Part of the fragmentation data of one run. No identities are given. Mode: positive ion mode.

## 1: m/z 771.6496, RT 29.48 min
TRACE (0-10%): 463.5270, 633.3330, 687.6387. MINOR (10-30%): 599.7289, 630.8134, 641.6415, 673.7852, 686.7249, 695.7167, 697.6499, 711.7229, 712.7228, 713.6692, 715.2501, 735.8530, 754.7274. MAJOR (30-70%): 659.7518. DOMINANT (70-100%): 753.7367.

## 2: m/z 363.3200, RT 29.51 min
TRACE (0-10%): 123.1166, 139.0002, 149.0234, 251.1977. MINOR (10-30%): 251.1256. DOMINANT (70-100%): 363.3236.

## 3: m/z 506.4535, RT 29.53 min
TRACE (0-10%): 239.2692, 321.3957, 488.5712. MINOR (10-30%): 281.2821, 282.2934. MAJOR (30-70%): 351.4303, 393.4630. DOMINANT (70-100%): 394.4482.

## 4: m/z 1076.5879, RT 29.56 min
TRACE (0-10%): 285.1994, 325.3177, 341.3281, 475.5163, 569.5620, 609.4763, 741.6241, 755.6129, 891.7926, 947.8385, 1003.8345, 1058.8698. MINOR (10-30%): 625.5272, 759.6096, 775.7584, 909.6763. MAJOR (30-70%): 1041.8048. DOMINANT (70-100%): 1059.8269.

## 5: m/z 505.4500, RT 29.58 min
TRACE (0-10%): 239.1977, 351.3228, 433.4007, 490.4229. MINOR (10-30%): 281.1956, 393.3209. DOMINANT (70-100%): 505.4457.

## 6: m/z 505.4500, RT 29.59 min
TRACE (0-10%): 394.1111, 487.5859. MINOR (10-30%): 281.3233. DOMINANT (70-100%): 393.4460.

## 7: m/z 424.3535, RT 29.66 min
TRACE (0-10%): 149.1648, 235.2451, 270.2983, 301.1108, 324.3525, 340.4151, 363.7121, 389.4027. MINOR (10-30%): 141.1184, 266.2808, 302.2982, 364.4348. MAJOR (30-70%): 237.2776. DOMINANT (70-100%): 140.1426, 378.4675, 407.4814.

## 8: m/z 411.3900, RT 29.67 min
TRACE (0-10%): 123.1358, 151.1630, 287.0656, 299.3701, 309.3471, 369.4119, 381.2338. MINOR (10-30%): 289.3352, 322.3820, 351.4182, 353.4052, 355.4126, 394.4742, 397.2046. MAJOR (30-70%): 138.1573, 156.1648, 217.1266. DOMINANT (70-100%): 393.4728.

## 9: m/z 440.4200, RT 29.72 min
TRACE (0-10%): 155.0310, 171.2198, 220.2410, 314.3105, 342.6734, 353.3767, 355.4027, 356.2386, 359.3152, 408.4695, 412.2985. MINOR (10-30%): 380.3807, 383.3405, 384.3272, 395.4388, 404.4913. MAJOR (30-70%): 358.4002. DOMINANT (70-100%): 423.4421.

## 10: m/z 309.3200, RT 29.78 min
TRACE (0-10%): 123.9716, 126.1099, 195.0470, 274.2843. MINOR (10-30%): 169.1562, 183.2370, 203.2343, 225.2724, 249.2986, 267.2994, 292.3220. MAJOR (30-70%): 83.1024, 113.1262, 125.0762, 141.1729, 179.1917. DOMINANT (70-100%): 137.1264, 151.1992.

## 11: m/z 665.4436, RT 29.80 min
TRACE (0-10%): 395.4120, 533.6752, 534.7124, 553.6312, 580.4127, 591.7854, 606.6683, 630.7473, 648.6667, 656.7095. MINOR (10-30%): 552.6580, 604.8142, 607.6290, 608.6345. MAJOR (30-70%): 605.6437, 609.5754. DOMINANT (70-100%): 646.7498, 647.7574.

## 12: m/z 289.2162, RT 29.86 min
TRACE (0-10%): 107.1225, 114.0840, 187.2380, 189.1819, 190.1354, 203.2561, 204.1736, 217.2159, 230.2622, 231.2749. MINOR (10-30%): 149.1076, 192.2091, 229.2306, 272.1838. MAJOR (30-70%): 135.1154, 177.2303, 205.2518. DOMINANT (70-100%): 271.2895.

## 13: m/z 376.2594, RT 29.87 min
TRACE (0-10%): 302.3527. MINOR (10-30%): 251.0352, 293.3505, 358.3962. DOMINANT (70-100%): 250.2859.

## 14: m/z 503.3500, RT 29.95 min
TRACE (0-10%): 237.2176, 281.1582, 335.3301, 363.4439, 381.3810, 419.4809, 440.5405, 443.5096, 458.5529, 468.4906. MINOR (10-30%): 415.4745, 445.5081, 447.4286, 486.5419. MAJOR (30-70%): 484.5691. DOMINANT (70-100%): 485.5628.

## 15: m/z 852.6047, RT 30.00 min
TRACE (0-10%): 243.2407, 359.4225, 459.4860, 487.5381, 531.5771. MINOR (10-30%): 199.9052, 835.0486. MAJOR (30-70%): 835.8405. DOMINANT (70-100%): 199.2220.

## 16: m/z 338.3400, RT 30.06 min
MINOR (10-30%): 223.2344. MAJOR (30-70%): 163.1850, 163.9161, 179.1987, 319.3812, 322.1190. DOMINANT (70-100%): 95.1291, 170.2100, 282.3397.

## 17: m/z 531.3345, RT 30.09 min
TRACE (0-10%): 377.3014, 401.1872, 419.1982, 419.2952, 443.2349. MINOR (10-30%): 309.1610, 418.2921, 441.2546, 446.3598. DOMINANT (70-100%): 475.2606.

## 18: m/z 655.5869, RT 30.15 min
TRACE (0-10%): 502.5827. MINOR (10-30%): 183.1990, 523.5874, 539.6868, 567.6300, 579.6100, 581.7446, 592.6400, 596.5931, 597.5727, 599.4251, 619.5826. MAJOR (30-70%): 182.1985, 543.6270, 595.6103, 610.7127, 638.6696. DOMINANT (70-100%): 637.6441.

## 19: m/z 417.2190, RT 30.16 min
TRACE (0-10%): 305.2217, 319.3150, 362.0262, 399.4861. MINOR (10-30%): 363.3337, 375.3306. DOMINANT (70-100%): 361.3293.

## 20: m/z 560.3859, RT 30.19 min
TRACE (0-10%): 475.3230, 496.5307, 498.6727, 499.5232, 501.5640, 504.5623, 530.8737. MINOR (10-30%): 497.4993, 502.6674, 503.4723, 515.5936, 516.5510, 524.7714, 525.6509. MAJOR (30-70%): 541.6296, 543.5857. DOMINANT (70-100%): 473.4064, 542.5916.

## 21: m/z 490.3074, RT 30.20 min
TRACE (0-10%): 98.8532, 111.9972, 125.9387, 137.0956, 212.9112, 286.8436, 295.2606, 306.1039, 377.2655, 378.2674. MINOR (10-30%): 109.1008, 360.1437, 415.1988, 434.2148, 472.2662. DOMINANT (70-100%): 416.2058.

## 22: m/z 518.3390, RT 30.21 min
MINOR (10-30%): 361.1562. MAJOR (30-70%): 473.2815. DOMINANT (70-100%): 417.2185.

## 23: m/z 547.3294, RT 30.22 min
MAJOR (30-70%): 109.1010, 123.0800, 140.1435, 149.0582, 237.2215, 281.8098, 379.4662, 446.2580, 488.4233, 490.4155, 499.4049. DOMINANT (70-100%): 95.0856, 123.1165, 133.0857, 292.2026, 487.4137, 528.4134, 529.4650.

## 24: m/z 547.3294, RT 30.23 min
TRACE (0-10%): 483.7083, 484.5252, 485.5347, 501.5865, 502.4962, 503.6519, 511.7290, 515.7830. MINOR (10-30%): 292.3345, 473.5262, 474.4698, 487.5612, 489.5583, 490.7867, 491.4666. MAJOR (30-70%): 528.6321, 530.5911. DOMINANT (70-100%): 529.6235.

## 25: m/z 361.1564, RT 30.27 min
TRACE (0-10%): 101.0762, 115.0957, 263.1719, 287.3512, 307.1996. MINOR (10-30%): 119.0923, 319.2224. MAJOR (30-70%): 137.1126. DOMINANT (70-100%): 305.1877.

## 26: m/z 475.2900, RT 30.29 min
TRACE (0-10%): 420.0261. MINOR (10-30%): 417.4444. DOMINANT (70-100%): 418.4157, 419.3791.

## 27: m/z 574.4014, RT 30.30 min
MINOR (10-30%): 317.3593, 419.4749, 513.5626, 514.6673, 517.5130, 529.5618, 531.4784. MAJOR (30-70%): 461.4853, 462.6912, 473.4678, 475.4426, 515.5751, 516.5687, 519.0224, 555.6700, 557.6129. DOMINANT (70-100%): 474.4525, 556.6290.

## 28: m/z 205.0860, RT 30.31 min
TRACE (0-10%): 145.0948, 177.1348. MINOR (10-30%): 123.1399, 147.9019, 164.1730. MAJOR (30-70%): 187.2227. DOMINANT (70-100%): 149.1636.

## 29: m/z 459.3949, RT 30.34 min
TRACE (0-10%): 123.1432, 149.1941, 189.2125, 332.4038, 347.3600, 357.3820, 375.4478, 386.4552, 399.4469, 401.3949, 413.4199, 450.7170. MINOR (10-30%): 273.2144, 333.3873. MAJOR (30-70%): 291.2324, 442.3963. DOMINANT (70-100%): 403.3583, 441.4991.

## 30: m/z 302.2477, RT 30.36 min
MINOR (10-30%): 84.0977, 176.2152, 191.9869, 222.8704, 256.2740, 271.0227. MAJOR (30-70%): 128.1555, 135.1403, 190.1707, 202.7879, 224.0961, 274.2952, 277.1389. DOMINANT (70-100%): 200.7990, 264.8274.

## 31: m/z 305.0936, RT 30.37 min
TRACE (0-10%): 123.1627, 175.2035, 177.1960, 189.1043. MINOR (10-30%): 287.3586. MAJOR (30-70%): 251.1960. DOMINANT (70-100%): 263.2048.

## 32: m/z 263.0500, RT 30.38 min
MINOR (10-30%): 145.1428, 147.1168, 166.1698, 178.2131, 189.9142, 206.2195, 207.2391, 234.2892. MAJOR (30-70%): 135.1655, 165.2152, 175.2228, 187.9151, 191.2417, 203.2316, 221.2453, 226.2576, 231.1355. DOMINANT (70-100%): 123.1276.

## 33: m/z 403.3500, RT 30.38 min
TRACE (0-10%): 95.0858, 122.9237, 176.1149, 367.3252, 383.3339, 384.3333. MINOR (10-30%): 149.0590. DOMINANT (70-100%): 385.3371, 403.3478.

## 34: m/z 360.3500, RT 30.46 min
TRACE (0-10%): 96.9809, 97.0317, 97.0645, 107.9035, 123.1161, 236.1788, 244.1947, 250.9801, 251.0464. MINOR (10-30%): 115.0753, 192.1098, 307.1093, 319.1098, 342.2793. MAJOR (30-70%): 191.1065, 263.0462. DOMINANT (70-100%): 305.0930.

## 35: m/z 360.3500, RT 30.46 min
TRACE (0-10%): 191.2054, 192.2051, 263.1776, 306.0652, 343.4004. MINOR (10-30%): 307.3047, 319.2109. MAJOR (30-70%): 115.1357. DOMINANT (70-100%): 305.2069.

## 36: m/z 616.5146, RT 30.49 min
TRACE (0-10%): 293.2870, 445.5112, 474.5697, 477.5715, 478.5405, 505.6995, 530.6769, 557.7883, 571.6072, 598.7194, 599.6489. MINOR (10-30%): 432.5265, 503.6153, 544.6471. MAJOR (30-70%): 462.5410, 586.7025, 601.6880. DOMINANT (70-100%): 504.5671.

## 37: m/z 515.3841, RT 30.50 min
TRACE (0-10%): 309.2830, 387.4698, 403.2711, 417.4850, 427.3241, 430.0776, 441.4814, 471.4933, 480.5171, 483.3924. MINOR (10-30%): 389.4438, 455.5352, 457.5289, 473.4834, 496.6572, 498.4541. MAJOR (30-70%): 459.4131. DOMINANT (70-100%): 497.5616.

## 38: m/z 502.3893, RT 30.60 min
TRACE (0-10%): 442.2747, 443.3117, 467.4667, 493.9861. MINOR (10-30%): 292.2889, 295.2444, 331.2954, 363.4431, 390.4342, 417.3076, 444.4726, 458.0033. MAJOR (30-70%): 445.3740, 446.3824, 483.5457, 485.5634. DOMINANT (70-100%): 457.3620, 484.5490.

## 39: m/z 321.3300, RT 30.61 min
MINOR (10-30%): 97.1347, 121.1448, 123.0991, 135.0781, 137.1385, 149.1653, 151.1984, 179.1975, 195.1792, 205.2495, 206.2535, 207.2334, 209.2525, 219.2768, 304.3418. MAJOR (30-70%): 175.1506, 177.2039. DOMINANT (70-100%): 176.1703.

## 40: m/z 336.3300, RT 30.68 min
MINOR (10-30%): 85.1215, 109.1393, 147.1646, 153.1930, 168.2104, 178.9546, 221.2652, 235.1633. MAJOR (30-70%): 152.1858, 166.1940, 210.2263, 262.3175, 301.3367. DOMINANT (70-100%): 111.1336, 180.2223, 192.2487.

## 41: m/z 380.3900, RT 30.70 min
MINOR (10-30%): 124.0655, 156.1594, 165.1382, 234.2432, 283.3562, 297.1593, 311.2769, 340.0669, 349.7134. MAJOR (30-70%): 339.3285. DOMINANT (70-100%): 363.3929.

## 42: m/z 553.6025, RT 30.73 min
TRACE (0-10%): 465.6537, 468.4349, 477.7982, 479.6780, 480.6576, 481.6767, 491.5646, 494.5607, 507.5290, 518.7300. MINOR (10-30%): 490.4037, 493.5257, 498.1020, 508.6613, 517.5469. MAJOR (30-70%): 497.4280, 536.6277. DOMINANT (70-100%): 535.5986.

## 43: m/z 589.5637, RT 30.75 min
TRACE (0-10%): 365.4153, 505.4249, 515.6270, 525.4259, 544.6628, 570.8857. MINOR (10-30%): 391.4660, 529.6685, 531.6545, 533.4077, 543.6053, 545.7130, 553.6392, 557.6662, 572.4771. MAJOR (30-70%): 477.5256, 502.5797. DOMINANT (70-100%): 571.6209.

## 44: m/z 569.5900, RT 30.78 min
TRACE (0-10%): 493.5408, 505.5848, 523.6369. MINOR (10-30%): 449.6603, 484.4345, 509.4675, 511.5292, 524.7322, 525.7681, 533.6213, 537.5840, 550.6740, 560.8724. MAJOR (30-70%): 287.2110, 506.7099, 513.3743, 552.6072. DOMINANT (70-100%): 551.6017.

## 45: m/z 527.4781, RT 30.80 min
TRACE (0-10%): 185.1765, 231.1960, 283.1942, 293.3608, 442.4377, 451.4919, 453.5237, 468.4654, 470.8164, 482.5110, 483.5876, 508.8816. MINOR (10-30%): 467.5579, 469.4855, 471.4448, 510.5784. DOMINANT (70-100%): 509.5815, 519.0685.

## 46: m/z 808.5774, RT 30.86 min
TRACE (0-10%): 200.0675, 459.4202, 487.4274, 503.4849, 531.6135, 625.7045, 790.9169. MINOR (10-30%): 749.7594. MAJOR (30-70%): 791.7837. DOMINANT (70-100%): 199.2050.

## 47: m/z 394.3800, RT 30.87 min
TRACE (0-10%): 109.0940, 123.1311, 142.1865, 151.1667, 152.1985, 154.1458, 296.3281, 310.3416, 337.2700, 348.6651, 375.4100. MINOR (10-30%): 338.3093. DOMINANT (70-100%): 376.4409, 377.3909.

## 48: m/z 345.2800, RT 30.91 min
TRACE (0-10%): 187.2241. MINOR (10-30%): 95.1299, 121.0413, 137.1662, 151.1577, 161.1999, 162.0346, 175.2145, 175.8424, 216.0242, 229.2561, 300.3153, 309.3701, 333.2469. MAJOR (30-70%): 189.1665. DOMINANT (70-100%): 149.1151, 191.1967.

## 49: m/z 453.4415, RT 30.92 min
TRACE (0-10%): 285.3482, 308.8649, 348.7080, 369.3586, 392.7181, 394.6790, 398.3182. MINOR (10-30%): 327.3765, 365.6599, 396.7644, 407.4736, 408.4521, 425.6945, 434.5059. MAJOR (30-70%): 191.2331, 233.2460, 436.5048. DOMINANT (70-100%): 397.4698.

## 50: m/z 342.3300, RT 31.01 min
MINOR (10-30%): 72.0859, 100.1030, 116.9711, 167.1445, 201.2092, 209.2212, 221.1034, 231.0627, 253.2816. MAJOR (30-70%): 135.1700, 226.9586, 263.1914. DOMINANT (70-100%): 118.1272, 267.7863.

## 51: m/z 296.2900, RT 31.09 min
TRACE (0-10%): 128.0774, 167.9578, 199.2126, 214.1862, 227.2504, 241.1268, 252.1181. MINOR (10-30%): 167.1086, 213.2600. MAJOR (30-70%): 125.1527. DOMINANT (70-100%): 97.1117, 111.1441.

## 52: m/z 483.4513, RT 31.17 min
TRACE (0-10%): 255.3005, 392.6633, 423.5033, 428.3973, 451.5324, 476.0530. MINOR (10-30%): 140.1699, 213.2077, 427.3925, 450.6812. MAJOR (30-70%): 466.6655. DOMINANT (70-100%): 475.1081.

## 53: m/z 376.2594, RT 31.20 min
TRACE (0-10%): 99.0902, 222.2740, 247.3118, 294.2444, 331.3279, 335.6633. MINOR (10-30%): 209.2321, 288.1693, 291.3173, 330.3997, 341.4188. MAJOR (30-70%): 302.3294, 359.3916. DOMINANT (70-100%): 293.3275.

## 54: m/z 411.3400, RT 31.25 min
TRACE (0-10%): 99.1328, 156.1334, 217.2122, 267.1268, 271.2467, 299.3332, 356.2422, 369.4504. MINOR (10-30%): 155.1831. DOMINANT (70-100%): 355.3901.

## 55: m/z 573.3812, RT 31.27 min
TRACE (0-10%): 202.1783, 203.1969, 460.3941, 476.6792, 497.5368, 514.5634, 528.5646, 537.5421, 558.6360. MINOR (10-30%): 317.3747, 513.5463, 515.5724, 516.5043, 517.4086, 556.5750. MAJOR (30-70%): 554.6002. DOMINANT (70-100%): 461.4731, 555.5745.

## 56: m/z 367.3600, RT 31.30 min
MINOR (10-30%): 149.1719, 163.2129. MAJOR (30-70%): 111.0728, 139.1776, 179.1549, 307.2765, 350.4326. DOMINANT (70-100%): 123.1417, 299.3553.

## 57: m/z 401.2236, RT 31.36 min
TRACE (0-10%): 346.2634, 356.4345, 384.3337. MAJOR (30-70%): 383.4225. DOMINANT (70-100%): 345.2827.

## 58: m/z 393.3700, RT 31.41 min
MINOR (10-30%): 127.1661, 139.1286, 179.2280, 203.2455, 205.2154, 231.2673, 249.2585, 321.3895. MAJOR (30-70%): 149.1884, 191.2467, 309.3831. DOMINANT (70-100%): 109.1500, 282.1184.

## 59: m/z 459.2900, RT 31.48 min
TRACE (0-10%): 385.1933. MINOR (10-30%): 347.1409, 441.2556. MAJOR (30-70%): 402.2268. DOMINANT (70-100%): 403.2323.

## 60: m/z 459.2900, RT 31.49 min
TRACE (0-10%): 403.9759, 441.4182. MINOR (10-30%): 401.3590. DOMINANT (70-100%): 402.3921, 403.3327.

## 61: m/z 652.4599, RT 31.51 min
TRACE (0-10%): 539.6551, 540.5327, 592.7319, 593.7491, 594.7051, 607.6353, 608.5765, 617.7260, 633.6954. MINOR (10-30%): 567.5323, 589.6525, 595.6017. MAJOR (30-70%): 547.5507, 565.6000, 634.7116, 635.6530. DOMINANT (70-100%): 195.2327, 596.5240.

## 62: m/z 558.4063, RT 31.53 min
TRACE (0-10%): 446.5419, 473.4265, 484.5750, 498.5704, 512.6802, 513.4989, 522.8651, 526.5526. MINOR (10-30%): 500.5977, 501.5862, 502.5630, 539.6431. MAJOR (30-70%): 458.5249, 459.4670, 497.4634, 515.4754, 541.5878. DOMINANT (70-100%): 540.6915.

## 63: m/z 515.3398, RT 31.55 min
TRACE (0-10%): 347.1403, 385.1894, 497.3185. MINOR (10-30%): 403.2028. MAJOR (30-70%): 441.2552. DOMINANT (70-100%): 459.2653.

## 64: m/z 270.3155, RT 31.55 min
TRACE (0-10%): 269.3036, 270.2174, 270.2303, 270.2511. MINOR (10-30%): 270.1855, 270.2793. DOMINANT (70-100%): 270.3154.

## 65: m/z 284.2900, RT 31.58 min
MINOR (10-30%): 211.0525. MAJOR (30-70%): 111.1101, 127.1116, 128.1235, 134.1298, 153.1421, 155.1935, 158.1915, 166.1381, 178.2206, 197.2169, 200.2422, 222.8116, 229.2799. DOMINANT (70-100%): 99.1231, 102.1158, 202.1884, 240.2962.

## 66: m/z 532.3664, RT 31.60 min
TRACE (0-10%): 308.2929, 389.4756, 446.7076, 473.5617. MINOR (10-30%): 420.4869, 447.4882, 458.4244, 469.4857, 471.5619, 472.4161, 476.5654, 488.5375, 497.5269. MAJOR (30-70%): 487.5908, 513.6534, 515.5349. DOMINANT (70-100%): 457.4107, 514.6051.

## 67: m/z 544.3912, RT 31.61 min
MINOR (10-30%): 98.9312, 107.9477, 138.0477, 176.9895, 179.8331, 180.0608, 207.7625, 269.8150, 274.1741, 496.3371. MAJOR (30-70%): 432.3788. DOMINANT (70-100%): 140.1430, 401.2292, 457.2853.

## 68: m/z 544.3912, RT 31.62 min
TRACE (0-10%): 306.2760, 458.4576, 463.5412, 484.4675, 485.4489, 486.7348, 488.4848, 498.6643, 499.6810, 501.5513, 509.5498, 516.5724. MINOR (10-30%): 487.7037, 525.6809, 526.6293, 527.4648. MAJOR (30-70%): 432.5014. DOMINANT (70-100%): 457.4073.

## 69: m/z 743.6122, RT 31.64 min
TRACE (0-10%): 322.3654, 477.5223, 545.6006, 589.6681, 632.6018. MINOR (10-30%): 544.5989, 588.6774. MAJOR (30-70%): 476.5101, 630.7175. DOMINANT (70-100%): 631.6819.

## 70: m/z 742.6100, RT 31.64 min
TRACE (0-10%): 98.0964, 140.1069, 184.0733, 286.3101, 388.2820, 390.2974, 460.3630, 477.3651, 501.3660, 527.4193, 543.4143, 656.5439. MINOR (10-30%): 322.2346, 544.4201, 588.4829. MAJOR (30-70%): 476.3579, 630.4809. DOMINANT (70-100%): 742.6059.

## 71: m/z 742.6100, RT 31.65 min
TRACE (0-10%): 460.5362, 477.5235, 501.5282, 572.6870, 588.7673, 589.6937, 656.7610. MINOR (10-30%): 476.5344, 544.5992. DOMINANT (70-100%): 630.6628.

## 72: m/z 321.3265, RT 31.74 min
TRACE (0-10%): 121.0890, 137.1620, 152.1250, 222.2488. MINOR (10-30%): 167.1485. DOMINANT (70-100%): 303.3723.

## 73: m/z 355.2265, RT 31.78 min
TRACE (0-10%): 163.2121, 227.1670. MINOR (10-30%): 155.1368, 225.2175, 233.2455, 243.2523, 245.2254, 285.2689, 294.7152, 323.3443, 325.2609, 339.2180. MAJOR (30-70%): 104.1039, 175.1869, 267.0644, 271.1136. DOMINANT (70-100%): 299.3115.

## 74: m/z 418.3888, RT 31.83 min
TRACE (0-10%): 109.1194, 125.0208, 358.4326, 361.7251, 386.4486, 401.4811. MINOR (10-30%): 132.1693. MAJOR (30-70%): 113.0909, 362.3543, 400.4784. DOMINANT (70-100%): 131.1140.

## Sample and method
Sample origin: Homo sapiens
Instrument: LTQ Orbitrap Velos
Study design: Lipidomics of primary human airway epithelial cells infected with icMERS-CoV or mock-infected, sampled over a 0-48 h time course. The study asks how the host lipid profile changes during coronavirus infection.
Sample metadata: method: lipidomics LC-MS/MS positive mode, HSS T3 column, LTQ Orbitrap Velos; time: 0 h; treatment: icMERS-CoV infection; material: primary human airway epithelial cells
Title: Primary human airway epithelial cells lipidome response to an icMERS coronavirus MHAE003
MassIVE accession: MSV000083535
